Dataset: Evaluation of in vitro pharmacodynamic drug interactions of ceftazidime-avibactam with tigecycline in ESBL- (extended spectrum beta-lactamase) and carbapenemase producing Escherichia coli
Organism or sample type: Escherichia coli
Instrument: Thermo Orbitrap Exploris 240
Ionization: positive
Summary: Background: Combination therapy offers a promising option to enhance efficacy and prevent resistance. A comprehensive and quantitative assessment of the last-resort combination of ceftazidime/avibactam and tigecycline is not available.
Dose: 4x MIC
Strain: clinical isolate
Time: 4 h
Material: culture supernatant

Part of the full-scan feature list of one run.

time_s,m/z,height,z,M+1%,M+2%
1,86.0962,2.5e6,-,-,-
2,132.1017,3.9e6,-,-,-
7,86.0963,2.4e6,-,-,-
10,86.0963,2.5e6,-,-,-
13,86.0963,2.3e6,-,-,-
15,86.0963,2.4e6,-,-,-
15,150.0582,1.7e6,-,-,-
16,132.0653,1.7e6,-,-,-
17,130.0497,1.0e6,-,-,-
19,132.1017,4.0e6,-,-,-
19,86.0963,2.4e6,-,-,-
21,60.0443,8.0e5,-,-,-
22,72.0806,1.5e6,-,-,-
25,130.0497,1.0e6,-,-,-
26,132.0653,1.6e6,-,-,-
32,132.1017,4.1e6,-,-,-
36,150.0582,1.7e6,-,-,-
36,130.0497,9.9e5,-,-,-
38,72.0806,1.6e6,-,-,-
39,132.0654,1.7e6,-,-,-
42,628.1942,2.2e6,1,45,31
42,708.5106,1.7e6,1,48,10
42,554.1754,1.5e6,1,35,25
42,530.3470,7.3e5,1,35,-
42,654.3312,6.2e5,1,33,-
42,372.0999,6.0e5,-,-,-
42,778.5159,4.8e5,-,-,-
42,485.2895,5.2e6,1,31,9
42,371.1010,2.4e6,-,-,-
42,685.4347,7.0e5,1,60,-
42,445.1198,6.9e5,1,36,25
42,223.0634,5.9e5,-,-,-
42,422.2535,4.7e5,-,-,-
43,502.3160,2.7e6,1,36,-
43,468.3893,2.2e6,1,25,-
43,512.4154,2.1e6,1,27,-
43,556.4414,1.9e6,1,27,-
43,424.3631,1.9e6,1,22,-
43,600.4676,1.5e6,1,34,-
43,644.4937,1.2e6,1,35,-
